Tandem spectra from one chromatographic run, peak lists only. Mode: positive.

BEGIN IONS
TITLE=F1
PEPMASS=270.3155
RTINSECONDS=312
111.0803 72
134.9701 97
136.0835 72
140.0054 74
143.0532 79
149.0794 151
159.9659 70
162.9886 130
167.0709 93
175.8930 118
186.2225 983
187.2249 67
189.0299 100
192.9088 58
201.0854 67
206.9218 79
265.0580 65
270.3174 999
END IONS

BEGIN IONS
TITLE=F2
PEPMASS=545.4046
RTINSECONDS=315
112.9894 86
136.0627 77
150.1033 64
158.9643 84
240.9269 88
311.1439 84
318.0559 92
321.0384 57
356.8887 77
360.8965 99
365.1654 61
414.8077 77
419.2390 64
435.2277 77
466.0836 86
495.0086 59
518.3066 81
545.4047 999
END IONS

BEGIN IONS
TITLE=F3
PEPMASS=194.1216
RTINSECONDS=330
79.0539 56
80.9629 80
84.9616 53
85.9487 52
95.0483 55
98.0583 59
107.0461 289
108.9826 50
122.0606 59
124.0879 76
135.0431 999
136.0500 258
137.1074 36
139.0371 41
140.9469 50
163.1497 55
END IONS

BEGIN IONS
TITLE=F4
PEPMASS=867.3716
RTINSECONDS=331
127.0897 56
158.9658 54
194.9281 55
200.9597 51
211.1156 54
226.1181 69
270.9875 64
344.1824 82
437.1914 87
453.1669 999
454.1726 458
455.1657 158
457.1673 85
554.3071 90
657.2688 58
658.0729 53
691.0807 70
702.3948 60
END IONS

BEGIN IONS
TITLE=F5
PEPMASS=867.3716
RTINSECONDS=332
107.9663 32
140.9748 34
152.0432 36
216.9213 50
230.1146 36
267.0189 41
400.1800 35
418.8021 70
437.1960 92
444.9994 44
453.1684 999
454.1707 229
455.1749 113
494.2262 47
539.7269 34
571.9319 44
618.8110 37
731.0916 42
END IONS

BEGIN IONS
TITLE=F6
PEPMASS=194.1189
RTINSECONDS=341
89.0403 64
98.0626 65
107.0483 740
107.0853 47
116.9315 64
119.0852 75
129.0689 48
135.0426 999
136.0457 127
148.8983 34
END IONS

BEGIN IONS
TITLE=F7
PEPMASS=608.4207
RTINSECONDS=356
161.1343 43
195.1405 33
201.1640 49
321.2572 30
339.2698 44
357.2795 999
358.2848 295
359.2802 30
394.2640 44
403.2700 37
412.2727 38
431.2459 215
432.2556 45
449.2585 221
450.2608 48
451.2641 35
467.2664 165
468.2687 58
END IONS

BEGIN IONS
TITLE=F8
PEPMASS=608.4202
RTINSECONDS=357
135.1150 27
195.1358 27
221.1537 53
275.2052 42
339.2675 46
357.2800 999
358.2811 274
359.2817 35
403.2640 41
403.7745 31
412.2744 60
421.2767 39
421.7786 31
431.2476 116
432.2502 49
449.2558 183
450.2561 50
467.2678 70
END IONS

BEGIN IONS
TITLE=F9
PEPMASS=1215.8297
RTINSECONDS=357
431.2566 62
437.2618 161
438.2673 18
449.2578 26
627.3867 14
823.5395 999
824.5435 479
825.5436 178
826.5421 32
827.5369 39
828.5450 13
829.5564 337
830.5571 83
END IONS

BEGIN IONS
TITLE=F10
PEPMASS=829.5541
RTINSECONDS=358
195.1374 19
303.1494 21
399.2085 21
415.2837 90
416.2874 51
433.2982 21
437.1345 52
437.1914 190
437.2626 999
438.2004 61
438.2669 308
439.2774 63
455.2761 21
488.2048 17
635.8879 21
758.5215 17
825.5505 23
829.5495 85
END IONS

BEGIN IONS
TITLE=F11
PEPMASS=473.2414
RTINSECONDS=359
80.9472 999
82.9421 322
95.0090 130
128.9519 105
184.0691 108
217.1609 133
271.1106 178
334.1597 103
345.1368 92
357.2671 103
415.2825 219
431.2480 252
433.2959 97
434.3031 161
437.2625 647
438.2691 488
449.2609 161
459.5161 150
END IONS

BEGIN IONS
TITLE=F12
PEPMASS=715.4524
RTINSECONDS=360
138.9792 62
183.1503 62
315.2329 95
323.1112 92
323.1634 999
324.1677 132
362.2535 83
415.2744 66
431.2357 56
437.2653 914
438.2671 337
439.2727 64
449.2657 167
455.9734 63
467.2866 81
601.0582 78
699.4879 60
713.3479 69
END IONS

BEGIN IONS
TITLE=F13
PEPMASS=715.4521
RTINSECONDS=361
321.1653 122
323.1621 999
323.6640 87
324.1732 237
342.1766 92
357.2837 102
437.2600 849
438.2622 420
453.2475 232
462.2274 105
479.2628 97
483.1759 90
489.1519 102
499.8247 217
505.2561 125
521.2408 107
574.2170 135
713.3818 187
END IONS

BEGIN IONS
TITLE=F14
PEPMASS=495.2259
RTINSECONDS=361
91.9799 95
109.0995 97
140.0744 108
147.1185 90
161.1351 97
205.9251 85
241.0056 85
280.1343 85
392.6526 108
413.1839 85
413.2397 136
431.2498 79
437.2645 999
438.1833 90
438.2621 310
467.2908 108
468.0390 87
495.2246 141
END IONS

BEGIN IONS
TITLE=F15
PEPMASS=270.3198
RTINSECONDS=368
83.0864 304
98.9821 216
123.0757 297
149.0922 311
160.9982 263
183.1509 338
186.2239 999
187.2242 196
204.1314 594
217.0669 135
222.1411 439
235.0661 324
244.1638 230
END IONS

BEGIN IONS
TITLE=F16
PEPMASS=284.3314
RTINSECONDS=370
230.1268 119
265.0957 97
282.2968 92
284.3344 999
END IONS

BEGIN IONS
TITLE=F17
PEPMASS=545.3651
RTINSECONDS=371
90.9747 78
132.9839 84
158.9604 68
176.9860 86
203.0301 80
228.9857 74
237.1053 70
252.8735 80
255.7493 68
258.8232 68
282.7675 127
338.9084 74
365.1327 91
370.9591 88
380.8944 72
415.3040 82
419.2257 70
545.3638 999
END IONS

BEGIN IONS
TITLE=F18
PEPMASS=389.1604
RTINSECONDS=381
91.0540 279
107.9667 82
184.8855 112
200.1225 74
202.1021 77
211.0233 316
229.0338 263
230.0408 144
247.0456 999
249.0366 77
269.0559 76
287.0610 197
289.0448 77
305.0677 211
321.1407 109
323.0759 366
324.0720 77
325.0677 96
END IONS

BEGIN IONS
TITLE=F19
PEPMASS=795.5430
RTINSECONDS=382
120.9601 81
128.9470 79
200.9507 112
301.0327 89
315.1828 106
397.0526 83
400.8329 73
416.8039 83
482.7369 83
487.0431 93
521.2250 77
536.2585 87
596.7903 75
634.8467 100
695.5052 79
725.4033 75
729.0348 114
795.5375 999
END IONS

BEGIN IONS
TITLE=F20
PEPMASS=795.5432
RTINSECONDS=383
128.9538 54
200.9549 63
226.9490 54
232.9107 77
252.0825 64
284.9223 81
315.1866 161
320.8546 92
358.9114 54
389.8584 84
390.9537 55
392.2198 60
399.9683 54
482.7676 61
653.8018 69
764.4938 67
791.4700 67
795.5448 999
END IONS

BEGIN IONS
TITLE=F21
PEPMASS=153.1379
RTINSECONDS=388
96.0816 55
99.0917 103
114.0920 75
135.0234 80
153.1387 999
END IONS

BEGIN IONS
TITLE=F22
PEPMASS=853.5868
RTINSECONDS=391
200.9528 208
226.9528 82
238.9284 75
242.9398 82
310.8907 71
310.9276 146
380.1816 71
384.9605 90
420.9263 67
426.2351 63
438.1814 56
446.8972 67
474.2721 57
579.9008 60
721.0398 57
760.8292 60
837.3615 72
853.5851 999
END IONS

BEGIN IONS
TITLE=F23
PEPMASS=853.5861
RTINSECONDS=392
200.9498 78
201.0517 53
201.1171 52
226.9545 112
310.9293 146
336.9239 53
347.7999 54
413.0921 45
414.8033 49
441.8824 48
446.9058 91
514.8054 48
519.1885 44
588.7963 48
649.0919 46
730.8175 49
775.5330 49
853.5911 999
END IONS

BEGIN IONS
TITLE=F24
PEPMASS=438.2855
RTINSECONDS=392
90.9738 94
97.0621 116
128.9530 128
162.9859 104
164.9306 87
184.0756 106
184.8879 173
186.8807 89
215.1241 89
310.9211 96
311.1957 89
327.1784 84
341.2040 89
342.1556 75
345.1235 101
376.2567 77
380.1738 140
438.2911 999
END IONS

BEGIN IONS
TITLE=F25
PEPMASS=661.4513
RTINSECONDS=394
90.9757 64
156.9473 48
184.8914 33
200.9585 59
203.0316 35
217.9460 41
218.9146 34
241.0446 33
247.1671 47
261.1466 38
335.1901 51
338.8643 36
342.8926 45
388.8486 43
391.7108 43
399.2782 37
493.3607 48
661.4512 999
END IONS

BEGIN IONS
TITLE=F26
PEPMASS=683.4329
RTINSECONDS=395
90.9774 109
137.0472 98
157.0257 75
200.9580 109
246.0538 102
263.1684 95
306.2104 84
342.8568 115
355.2702 89
395.2318 78
411.0843 87
440.9226 129
488.7891 95
489.1167 107
614.9851 73
678.5184 75
680.4805 100
683.4319 999
END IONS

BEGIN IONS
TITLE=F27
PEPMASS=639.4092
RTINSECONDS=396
80.9462 33
90.9752 118
111.0406 39
148.9538 45
151.0719 35
165.9906 36
198.0809 44
226.9462 32
234.1443 32
345.8109 44
408.2539 46
428.2314 33
436.9693 36
472.0182 32
491.0008 36
554.2983 49
573.1619 39
639.4052 999
END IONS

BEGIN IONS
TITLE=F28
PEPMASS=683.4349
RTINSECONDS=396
128.9518 106
169.1513 62
203.7673 137
227.8852 62
231.8351 54
253.0054 76
309.0045 53
341.0278 58
345.2224 57
355.0543 58
374.9303 73
446.8918 50
476.2328 66
600.9948 64
623.3323 79
650.1327 55
681.1279 66
683.4293 999
END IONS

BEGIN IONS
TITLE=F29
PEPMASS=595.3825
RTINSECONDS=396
140.0713 77
159.9642 102
182.8918 79
184.8900 147
190.9425 71
200.9646 108
213.0576 110
252.8837 132
310.9320 94
312.3268 120
318.1631 81
347.7890 104
387.1763 108
420.8442 73
431.2852 79
509.2896 98
593.2670 144
595.3864 999
END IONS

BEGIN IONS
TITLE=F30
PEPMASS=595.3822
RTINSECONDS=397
90.9740 43
120.9879 57
123.0412 41
158.9632 55
184.8893 72
185.8899 66
190.9238 76
200.9506 159
216.9453 63
252.8771 126
297.1381 50
353.2112 39
384.2284 50
405.2101 43
409.1095 92
456.2702 39
528.4064 40
595.3837 999
END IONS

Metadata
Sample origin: Treponema denticola
Acquired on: maXis
Strain: Treponema denticola AL_2
Method: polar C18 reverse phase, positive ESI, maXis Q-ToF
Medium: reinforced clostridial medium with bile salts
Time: 72 h anaerobic incubation
Extract: methanol
Material: bacterial culture
Project: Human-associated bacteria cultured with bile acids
